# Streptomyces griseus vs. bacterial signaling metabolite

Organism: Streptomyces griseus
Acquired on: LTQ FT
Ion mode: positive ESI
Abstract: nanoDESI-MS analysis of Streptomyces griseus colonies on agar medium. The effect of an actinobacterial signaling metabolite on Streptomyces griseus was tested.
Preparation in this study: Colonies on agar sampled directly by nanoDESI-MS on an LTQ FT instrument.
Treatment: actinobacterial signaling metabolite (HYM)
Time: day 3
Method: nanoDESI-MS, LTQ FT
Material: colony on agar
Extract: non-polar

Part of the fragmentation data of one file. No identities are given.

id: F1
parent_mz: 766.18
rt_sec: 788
peak_mz: [755.757, 751.040, 748.106, 747.388, 746.797, 743.128, 739.256, 733.759, 699.799, 697.492, 696.801, 675.195, 668.327, 640.289]
rel_int: [74, 52, 55, 78, 84, 69, 44, 28, 37, 46, 69, 25, 46, 100]

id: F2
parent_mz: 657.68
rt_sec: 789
peak_mz: [640.276, 639.332, 638.227, 614.339, 613.344, 599.368, 596.349, 595.410, 557.357, 556.295, 538.359, 449.369, 362.263, 336.305]
rel_int: [36, 68, 8, 12, 24, 2, 15, 50, 34, 100, 5, 10, 3, 5]

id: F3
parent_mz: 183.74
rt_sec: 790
peak_mz: [169.077, 168.170, 167.070, 166.005, 165.046, 156.046, 155.065, 142.909, 141.999, 138.067, 136.964, 126.958, 124.957, 69.932]
rel_int: [36, 42, 34, 100, 58, 22, 95, 76, 19, 29, 20, 18, 21, 37]

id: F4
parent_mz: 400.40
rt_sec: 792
peak_mz: [384.356, 383.194, 382.098, 381.181, 356.136, 355.240, 298.048, 286.175, 272.067, 271.050, 270.101, 251.047, 250.092, 238.168]
rel_int: [8, 23, 28, 21, 6, 6, 17, 5, 21, 25, 100, 5, 40, 5]

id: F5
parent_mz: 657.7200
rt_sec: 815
peak_mz: [641.351, 640.387, 639.297, 638.274, 614.356, 613.344, 596.417, 595.382, 557.243, 556.246, 538.220, 510.172, 449.273, 336.212]
rel_int: [5, 24, 79, 8, 5, 27, 17, 54, 23, 100, 4, 3, 5, 7]

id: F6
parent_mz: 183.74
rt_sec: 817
peak_mz: [169.053, 168.105, 167.101, 166.089, 165.071, 156.034, 155.017, 142.980, 138.079, 137.084, 124.915, 111.954, 97.955, 83.904]
rel_int: [20, 22, 30, 100, 76, 21, 94, 72, 26, 12, 15, 6, 6, 11]

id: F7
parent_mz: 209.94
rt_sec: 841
peak_mz: [193.088, 192.041, 191.028, 183.125, 182.041, 181.016, 169.012, 166.981, 166.001, 164.027, 152.893, 124.954, 83.886, 69.989]
rel_int: [21, 26, 8, 12, 22, 100, 8, 9, 11, 11, 34, 84, 48, 14]

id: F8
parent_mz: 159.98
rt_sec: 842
peak_mz: [145.072, 144.059, 143.040, 142.034, 133.046, 132.021, 130.993, 117.999, 117.013, 114.992, 114.014, 112.888, 99.945, 98.986]
rel_int: [2, 4, 3, 3, 3, 15, 11, 4, 21, 7, 10, 100, 5, 4]

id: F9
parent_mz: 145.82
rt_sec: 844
peak_mz: [131.023, 130.012, 129.054, 127.993, 118.025, 116.931, 114.959, 105.948, 104.952, 103.951, 90.972]
rel_int: [8, 27, 11, 10, 26, 100, 1, 3, 23, 1, 8]

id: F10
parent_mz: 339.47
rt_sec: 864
peak_mz: [322.184, 321.187, 304.251, 303.245, 282.279, 268.231, 254.288, 240.157, 226.178, 212.250, 198.225, 184.072, 163.065, 149.103]
rel_int: [22, 100, 12, 51, 4, 5, 6, 6, 7, 5, 5, 5, 3, 4]

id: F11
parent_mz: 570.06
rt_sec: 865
peak_mz: [560.859, 552.295, 551.291, 537.643, 528.184, 526.083, 525.459, 513.315, 487.686, 464.264, 427.414, 402.286, 240.222, 227.097]
rel_int: [4, 12, 100, 3, 4, 4, 4, 10, 2, 3, 3, 4, 3, 4]

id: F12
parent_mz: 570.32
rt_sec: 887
peak_mz: [555.224, 553.255, 552.236, 551.341, 550.631, 527.277, 523.748, 505.366, 486.497, 452.282, 423.168, 419.849, 412.356, 387.901]
rel_int: [5, 12, 28, 100, 8, 6, 6, 4, 5, 5, 12, 6, 5, 5]

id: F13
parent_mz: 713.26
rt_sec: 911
peak_mz: [696.380, 695.341, 694.338, 671.271, 670.382, 669.282, 668.267, 653.145, 594.359, 593.114, 573.457, 572.551, 571.420, 533.354]
rel_int: [14, 25, 13, 51, 60, 100, 24, 7, 4, 14, 8, 6, 17, 13]

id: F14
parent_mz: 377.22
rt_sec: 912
peak_mz: [360.192, 359.203, 358.132, 348.361, 331.997, 307.138, 263.086, 262.106, 261.042, 249.015, 247.967, 246.044, 230.959, 229.962]
rel_int: [38, 45, 43, 6, 6, 4, 9, 8, 67, 10, 9, 4, 13, 100]

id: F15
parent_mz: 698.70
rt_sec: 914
peak_mz: [681.392, 680.315, 679.322, 656.466, 655.318, 653.339, 639.257, 638.319, 637.321, 579.301, 578.262, 577.287, 551.415, 360.266]
rel_int: [18, 27, 22, 33, 100, 16, 28, 20, 35, 54, 25, 39, 38, 84]

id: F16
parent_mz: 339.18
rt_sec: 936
peak_mz: [322.242, 321.195, 320.103, 304.222, 303.207, 294.175, 268.270, 254.186, 241.140, 240.151, 226.215, 212.163, 198.210, 170.039]
rel_int: [12, 100, 12, 5, 43, 3, 7, 6, 6, 6, 6, 5, 4, 4]

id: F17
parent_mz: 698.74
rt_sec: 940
peak_mz: [681.340, 680.258, 679.412, 656.454, 655.358, 653.330, 639.344, 638.354, 637.275, 579.328, 578.225, 577.274, 557.476, 360.330]
rel_int: [14, 22, 24, 35, 100, 32, 21, 12, 21, 42, 20, 41, 15, 47]

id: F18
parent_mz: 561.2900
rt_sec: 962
peak_mz: [544.345, 543.293, 542.322, 538.073, 537.188, 520.366, 519.283, 517.370, 516.277, 443.218, 440.229, 361.330, 243.170, 201.141]
rel_int: [30, 42, 47, 38, 100, 9, 41, 11, 9, 9, 8, 7, 14, 7]

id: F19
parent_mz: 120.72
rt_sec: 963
peak_mz: [105.033, 102.949, 101.996, 73.906]
rel_int: [100, 94, 43, 57]

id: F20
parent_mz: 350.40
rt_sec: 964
peak_mz: [333.218, 332.116, 331.066, 315.154, 306.185, 305.255, 297.195, 290.079, 259.955, 254.152, 253.133, 230.087, 203.020, 170.030]
rel_int: [86, 100, 22, 76, 12, 54, 20, 65, 20, 57, 13, 26, 14, 43]

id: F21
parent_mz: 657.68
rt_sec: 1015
peak_mz: [641.269, 640.170, 639.172, 638.079, 614.339, 613.301, 596.419, 595.406, 557.289, 556.215, 538.392, 449.194, 362.276, 336.270]
rel_int: [5, 34, 80, 8, 8, 24, 20, 46, 30, 100, 8, 6, 3, 5]

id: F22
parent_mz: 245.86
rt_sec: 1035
peak_mz: [229.102, 228.161, 227.077, 219.220, 218.082, 217.033, 202.091, 199.184, 185.044, 181.041, 155.946, 147.011, 119.978, 99.982]
rel_int: [12, 34, 37, 11, 26, 100, 6, 5, 7, 27, 14, 6, 15, 5]

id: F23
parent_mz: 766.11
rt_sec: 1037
peak_mz: [756.068, 750.843, 748.319, 747.541, 746.841, 743.685, 742.834, 739.372, 734.463, 700.082, 697.111, 668.564, 640.383, 512.237]
rel_int: [95, 29, 58, 51, 95, 23, 38, 48, 22, 67, 100, 54, 85, 44]

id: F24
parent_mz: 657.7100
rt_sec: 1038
peak_mz: [641.333, 640.416, 639.288, 638.347, 614.378, 613.274, 596.385, 595.348, 557.322, 556.292, 538.292, 459.148, 449.326, 336.186]
rel_int: [6, 25, 70, 7, 7, 27, 15, 52, 29, 100, 7, 3, 8, 5]

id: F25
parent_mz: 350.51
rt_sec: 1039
peak_mz: [334.169, 333.155, 332.062, 331.248, 315.177, 306.159, 297.116, 290.096, 260.046, 254.119, 253.176, 230.040, 203.004, 170.033]
rel_int: [13, 100, 65, 15, 88, 11, 30, 68, 18, 38, 31, 29, 13, 58]

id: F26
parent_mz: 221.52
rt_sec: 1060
peak_mz: [205.060, 204.095, 203.038, 194.096, 193.155, 181.048, 180.020, 178.081, 177.091, 176.179]
rel_int: [37, 100, 21, 20, 43, 35, 72, 18, 5, 15]

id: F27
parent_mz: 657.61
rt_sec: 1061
peak_mz: [641.424, 640.354, 639.247, 638.294, 614.378, 613.384, 596.474, 595.427, 557.397, 556.337, 538.364, 529.365, 449.278, 336.248]
rel_int: [5, 30, 86, 8, 9, 30, 14, 52, 35, 100, 4, 3, 10, 4]

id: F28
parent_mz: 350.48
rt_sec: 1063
peak_mz: [334.216, 333.135, 332.091, 315.138, 306.192, 305.210, 297.198, 290.042, 260.139, 254.119, 253.182, 230.052, 203.125, 169.964]
rel_int: [14, 99, 100, 66, 20, 31, 23, 54, 23, 43, 38, 25, 23, 71]

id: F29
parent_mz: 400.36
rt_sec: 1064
peak_mz: [383.171, 382.161, 381.200, 298.136, 286.098, 285.165, 279.090, 272.149, 271.114, 270.074, 253.136, 251.096, 250.033, 238.090]
rel_int: [20, 29, 25, 27, 4, 3, 3, 27, 22, 100, 2, 3, 52, 3]

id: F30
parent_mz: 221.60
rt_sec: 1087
peak_mz: [205.103, 204.059, 203.113, 194.091, 193.126, 188.964, 181.065, 180.095, 179.148, 178.002, 177.096, 176.085, 174.950, 162.046]
rel_int: [23, 100, 42, 27, 35, 9, 23, 77, 23, 18, 12, 19, 8, 8]

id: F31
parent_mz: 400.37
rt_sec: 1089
peak_mz: [384.264, 383.147, 382.164, 381.185, 298.143, 288.315, 285.147, 272.196, 271.122, 270.094, 263.827, 251.100, 250.187, 238.115]
rel_int: [5, 24, 21, 21, 15, 4, 7, 31, 23, 100, 4, 8, 34, 9]

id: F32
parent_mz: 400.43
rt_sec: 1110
peak_mz: [383.238, 382.219, 381.207, 356.098, 301.049, 298.200, 286.187, 285.145, 272.062, 271.143, 270.082, 251.088, 249.977, 238.177]
rel_int: [20, 26, 19, 3, 2, 9, 3, 4, 21, 16, 100, 4, 29, 8]

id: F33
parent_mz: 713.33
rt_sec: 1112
peak_mz: [696.352, 695.420, 694.339, 693.045, 671.290, 670.320, 669.352, 668.380, 653.176, 645.273, 597.176, 594.410, 550.681, 533.183]
rel_int: [16, 46, 35, 7, 29, 41, 100, 38, 9, 3, 10, 5, 5, 16]

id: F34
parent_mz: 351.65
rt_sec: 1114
peak_mz: [334.157, 333.095, 315.167, 308.139, 307.088, 297.109, 290.985, 255.107, 254.152, 253.276, 237.090, 236.091, 171.003, 147.144]
rel_int: [34, 100, 69, 7, 4, 9, 10, 3, 21, 3, 16, 4, 4, 5]

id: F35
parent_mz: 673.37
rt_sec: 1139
peak_mz: [657.364, 656.342, 655.349, 629.285, 615.818, 612.370, 611.419, 573.360, 572.336]
rel_int: [6, 45, 100, 37, 6, 21, 72, 18, 65]

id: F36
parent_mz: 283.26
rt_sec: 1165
peak_mz: [266.273, 265.089, 264.091, 256.091, 248.182, 153.910, 151.957]
rel_int: [7, 100, 5, 6, 6, 25, 37]

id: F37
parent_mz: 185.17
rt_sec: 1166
peak_mz: [168.957, 167.904, 166.942, 157.003]
rel_int: [4, 40, 100, 12]

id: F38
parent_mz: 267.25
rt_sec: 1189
peak_mz: [249.909, 249.092, 248.005, 223.999, 203.004, 164.864, 136.013, 133.909]
rel_int: [4, 69, 42, 33, 100, 19, 43, 4]

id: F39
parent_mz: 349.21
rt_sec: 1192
peak_mz: [332.121, 331.134, 330.160, 326.818, 306.182, 305.261, 304.134, 253.045, 252.273]
rel_int: [36, 11, 32, 5, 4, 18, 100, 8, 4]

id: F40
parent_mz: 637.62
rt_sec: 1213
peak_mz: [628.818, 620.451, 619.320, 593.498, 592.189, 576.364, 506.273, 391.193]
rel_int: [5, 19, 100, 13, 20, 5, 5, 24]
